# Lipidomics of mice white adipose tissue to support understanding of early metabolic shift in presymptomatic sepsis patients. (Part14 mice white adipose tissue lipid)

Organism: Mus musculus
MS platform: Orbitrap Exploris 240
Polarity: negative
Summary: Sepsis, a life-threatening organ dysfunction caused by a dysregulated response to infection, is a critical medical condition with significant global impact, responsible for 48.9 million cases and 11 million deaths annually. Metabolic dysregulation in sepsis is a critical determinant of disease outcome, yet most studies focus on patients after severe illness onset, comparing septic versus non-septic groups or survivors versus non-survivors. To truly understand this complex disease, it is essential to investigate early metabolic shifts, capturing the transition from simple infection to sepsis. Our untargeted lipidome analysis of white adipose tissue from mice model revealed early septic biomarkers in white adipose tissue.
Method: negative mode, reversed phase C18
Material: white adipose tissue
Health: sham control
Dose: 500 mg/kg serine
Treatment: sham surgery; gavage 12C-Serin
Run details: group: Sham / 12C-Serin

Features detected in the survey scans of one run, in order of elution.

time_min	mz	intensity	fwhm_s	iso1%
3.77	879.077	3.1e5	5	77
3.77	225.025	2.7e5	3	-
3.77	749.167	2.7e5	3	-
3.77	773.143	2.5e5	5	63
3.77	201.071	2.3e5	4	-
3.77	841.172	2.3e5	4	-
3.77	849.123	2.2e5	5	75
3.77	765.153	2.2e5	3	-
3.77	844.149	2.1e5	5	65
3.77	784.098	1.8e5	3	-
3.77	227.494	1.6e5	5	-
3.77	910.095	1.4e5	6	87
3.77	312.172	1.4e5	5	-
3.77	507.121	1.3e5	5	-
3.77	763.156	1.3e5	4	-
3.77	863.073	1.2e5	6	-
3.77	299.044	1.2e5	3	-
3.77	1349.239	1.0e5	4	-
3.77	954.140	9.6e4	6	-
3.77	234.761	8.8e4	44	-
3.78	878.077	3.3e5	5	-
3.78	447.063	2.3e5	3	-
3.78	826.099	2.3e5	5	71
3.78	773.069	2.0e5	5	-
3.78	754.178	1.9e5	4	-
3.78	783.097	1.8e5	3	-
3.78	709.169	1.6e5	3	-
3.78	854.045	1.6e5	6	-
3.78	764.157	1.3e5	4	-
3.78	1419.272	1.3e5	3	-
3.78	862.073	1.2e5	6	-
3.78	829.049	1.1e5	5	-
3.78	775.065	1.1e5	5	-
3.78	265.148	9.1e4	6	-
3.79	817.072	4.2e5	5	-
3.79	832.044	3.8e5	6	-
3.79	886.053	3.0e5	6	59
3.79	807.043	3.0e5	6	-
3.79	896.082	2.7e5	5	75
3.79	815.153	1.7e5	5	63
3.79	855.052	1.5e5	4	64
3.79	813.103	1.2e5	5	-
3.79	845.088	9.9e4	3	-
3.80	841.071	2.5e5	5	-
3.80	864.072	1.2e5	5	-
3.80	837.050	1.1e5	2	-
3.80	646.131	9.8e4	3	-
3.80	836.045	9.7e4	3	-
3.80	851.057	6.2e4	3	-
3.81	754.076	4.6e5	5	60
3.81	849.008	3.9e5	6	61
3.81	443.247	1.6e5	5	-
3.81	853.047	1.1e5	3	-
3.81	255.770	8.4e4	7	-
3.82	734.018	3.7e5	5	64
3.82	559.216	2.3e5	6	41
3.82	588.170	1.4e5	5	44
3.82	670.120	6.1e4	2	-
3.83	578.141	3.6e5	6	40
3.83	568.112	3.0e5	6	52
3.84	303.939	1.6e5	13	-
3.89	305.936	9.1e4	13	-
3.90	774.039	2.8e5	4	68
3.90	755.115	1.7e5	4	66
3.90	595.100	1.5e5	4	56
3.90	349.944	7.0e4	11	-
3.91	784.068	2.8e5	4	60
3.93	418.071	1.2e5	13	23
3.93	504.135	1.1e5	15	29
3.93	297.869	8.2e4	13	-
3.94	227.894	6.6e4	57	-
3.95	261.892	2.3e5	13	7
3.95	255.822	1.6e5	57	-
3.95	492.109	1.2e5	56	-
3.95	242.898	8.7e4	55	-
3.96	215.868	4.2e5	56	-
3.96	502.137	1.8e5	16	28
3.96	416.074	1.4e5	13	-
3.96	204.974	1.1e5	14	-
3.96	201.802	1.0e5	14	-
3.96	271.921	8.9e4	56	-
3.96	218.817	7.5e4	12	-
3.96	220.814	7.4e4	12	-
3.96	275.824	7.2e4	11	-
3.96	283.856	6.8e4	11	-
3.97	715.126	1.5e5	5	58
3.97	313.968	1.1e5	14	-
3.97	831.094	8.8e4	5	54
3.97	273.827	8.0e4	13	-
3.97	299.866	7.6e4	13	-
3.97	841.987	7.1e4	4	74
3.97	839.990	6.3e4	4	73
3.97	850.019	6.2e4	4	58
4.00	593.158	1.1e5	4	-
4.00	494.245	6.5e4	38	-
4.01	574.147	3.4e5	4	33
4.01	571.285	9.4e4	3	37
4.01	944.493	8.3e4	3	63
4.01	603.188	7.6e4	4	-
4.01	595.155	7.2e4	4	-
